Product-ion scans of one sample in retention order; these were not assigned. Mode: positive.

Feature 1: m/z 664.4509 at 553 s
117.094 : 100
175.135 : 78
389.254 : 73
433.263 : 38
437.234 : 43
447.295 : 86
505.333 : 73
549.349 : 37
563.377 : 50
621.416 : 54

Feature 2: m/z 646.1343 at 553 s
117.095 : 96
133.089 : 74
175.136 : 100
389.253 : 79
393.209 : 55
447.293 : 83
505.336 : 67
563.378 : 58
643.409 : 55
644.084 : 59

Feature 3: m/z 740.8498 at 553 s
99.085 : 49
117.095 : 100
175.136 : 92
233.177 : 51
409.268 : 62
447.292 : 61
467.308 : 57
496.332 : 53
563.376 : 45
737.496 : 53

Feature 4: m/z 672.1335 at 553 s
99.085 : 30
115.079 : 28
117.095 : 44
175.136 : 48
233.176 : 31
447.294 : 36
669.098 : 29
669.429 : 100
669.935 : 89
670.438 : 52

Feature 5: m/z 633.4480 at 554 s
117.095 : 100
133.090 : 76
157.126 : 46
175.138 : 90
349.185 : 47
389.252 : 81
447.292 : 81
505.332 : 70
563.373 : 52
631.906 : 49

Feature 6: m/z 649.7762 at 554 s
117.095 : 100
175.136 : 69
389.251 : 74
393.210 : 40
440.267 : 38
447.295 : 90
469.293 : 37
505.333 : 75
563.377 : 64
621.420 : 48

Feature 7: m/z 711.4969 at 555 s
89.065 : 38
99.085 : 51
115.080 : 43
117.095 : 100
133.090 : 74
157.126 : 58
175.136 : 85
177.114 : 37
233.177 : 57
708.133 : 44

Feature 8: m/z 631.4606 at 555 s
117.095 : 100
133.090 : 81
175.137 : 73
233.177 : 56
389.250 : 94
447.290 : 80
505.335 : 74
563.375 : 65
629.408 : 71
629.738 : 81

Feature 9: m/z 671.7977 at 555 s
117.094 : 16
157.126 : 8
175.136 : 13
447.294 : 10
649.430 : 10
649.763 : 10
668.762 : 12
669.099 : 12
669.433 : 100
669.934 : 64

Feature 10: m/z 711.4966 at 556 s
87.049 : 44
89.065 : 36
99.085 : 49
115.080 : 49
117.096 : 100
133.090 : 65
157.127 : 33
175.136 : 70
177.117 : 34
708.128 : 30

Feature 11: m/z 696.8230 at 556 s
89.064 : 41
99.085 : 40
117.096 : 100
133.090 : 84
175.137 : 82
233.177 : 49
681.445 : 39
693.455 : 42
693.790 : 50
694.128 : 38

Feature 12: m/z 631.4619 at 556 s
117.096 : 67
133.089 : 34
175.136 : 50
349.186 : 38
389.250 : 60
447.293 : 70
505.333 : 57
563.373 : 40
629.410 : 93
629.747 : 100

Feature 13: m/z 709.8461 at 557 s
89.065 : 64
99.085 : 49
117.095 : 100
133.090 : 82
175.135 : 88
177.117 : 51
707.224 : 40
707.462 : 99
707.791 : 75
708.127 : 62

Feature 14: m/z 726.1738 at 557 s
99.085 : 48
117.095 : 100
157.126 : 41
175.137 : 74
233.179 : 39
389.254 : 42
447.294 : 45
505.338 : 50
722.474 : 51
722.811 : 46

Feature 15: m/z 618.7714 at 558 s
117.095 : 93
157.126 : 39
175.136 : 61
363.202 : 62
389.254 : 79
447.295 : 100
479.283 : 40
505.336 : 73
563.376 : 64
595.369 : 44

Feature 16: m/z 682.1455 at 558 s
99.084 : 36
117.095 : 100
133.090 : 67
157.125 : 34
175.136 : 55
177.116 : 53
233.178 : 32
637.416 : 34
679.115 : 39
679.449 : 53

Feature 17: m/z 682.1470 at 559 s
99.086 : 67
115.079 : 58
117.095 : 100
133.090 : 74
157.126 : 75
175.136 : 88
177.116 : 57
233.177 : 59
447.289 : 54
679.450 : 61

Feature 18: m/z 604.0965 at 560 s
117.095 : 100
175.135 : 51
331.209 : 30
377.218 : 39
389.252 : 66
435.255 : 32
447.295 : 83
505.335 : 65
551.340 : 33
563.379 : 43

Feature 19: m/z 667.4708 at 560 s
87.049 : 45
99.084 : 46
115.079 : 39
117.096 : 100
133.090 : 63
175.137 : 54
177.116 : 37
447.295 : 34
664.111 : 36
664.442 : 49

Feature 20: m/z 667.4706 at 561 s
87.049 : 56
89.065 : 48
99.085 : 45
115.080 : 46
117.095 : 100
133.090 : 64
175.136 : 80
177.115 : 46
463.288 : 40
664.438 : 49

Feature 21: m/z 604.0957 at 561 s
117.095 : 66
175.137 : 55
313.200 : 39
389.252 : 71
432.276 : 57
435.258 : 39
447.295 : 100
505.335 : 85
563.379 : 45
600.726 : 79

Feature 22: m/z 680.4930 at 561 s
117.095 : 89
133.089 : 46
175.137 : 67
389.254 : 45
447.292 : 55
505.335 : 48
563.378 : 48
678.107 : 74
678.442 : 100
678.779 : 64

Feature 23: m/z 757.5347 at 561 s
117.095 : 93
175.137 : 79
233.178 : 45
389.254 : 82
447.295 : 100
505.336 : 86
563.377 : 78
621.418 : 63
679.461 : 46
737.504 : 43

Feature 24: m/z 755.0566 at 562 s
117.095 : 100
157.126 : 36
175.137 : 70
233.178 : 46
389.252 : 53
447.295 : 62
505.336 : 56
563.380 : 49
621.419 : 46
679.463 : 32

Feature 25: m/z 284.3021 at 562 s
70.071 : 33
83.091 : 49
97.105 : 29
266.289 : 100

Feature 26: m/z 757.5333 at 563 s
117.095 : 100
175.137 : 82
186.128 : 41
389.253 : 72
447.294 : 90
505.335 : 81
563.377 : 75
621.421 : 64
679.461 : 57
737.501 : 43

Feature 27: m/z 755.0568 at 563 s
99.085 : 37
117.095 : 100
175.136 : 85
233.177 : 48
389.252 : 59
447.293 : 71
505.334 : 66
563.378 : 68
621.419 : 51
679.461 : 42

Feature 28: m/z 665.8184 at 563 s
117.095 : 87
133.090 : 47
175.138 : 64
389.253 : 49
447.295 : 66
505.335 : 58
563.376 : 44
663.433 : 99
663.767 : 100
664.102 : 71

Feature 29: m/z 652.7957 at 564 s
117.094 : 100
133.089 : 47
157.126 : 35
175.136 : 63
177.115 : 32
389.252 : 50
447.294 : 70
505.332 : 55
563.377 : 53
649.427 : 33

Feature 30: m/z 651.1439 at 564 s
117.095 : 100
133.089 : 45
175.136 : 92
389.248 : 54
447.289 : 54
505.332 : 60
648.437 : 57
648.689 : 57
649.092 : 46
649.428 : 63

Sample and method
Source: Mus musculus
Instrument: impact
Extract: 50% methanol
Method: LC-MS C18 positive ESI, maXis Impact
Infection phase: pre
Time: day 0 post-infection
Material: feces
Treatment: Trypanosoma cruzi infection (CL+Luc)
Latitude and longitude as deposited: 32.84 N, 117.26 W
Health: Chagas disease (infected)
Tags: Chagas, fecal, Trypanosoma cruzi
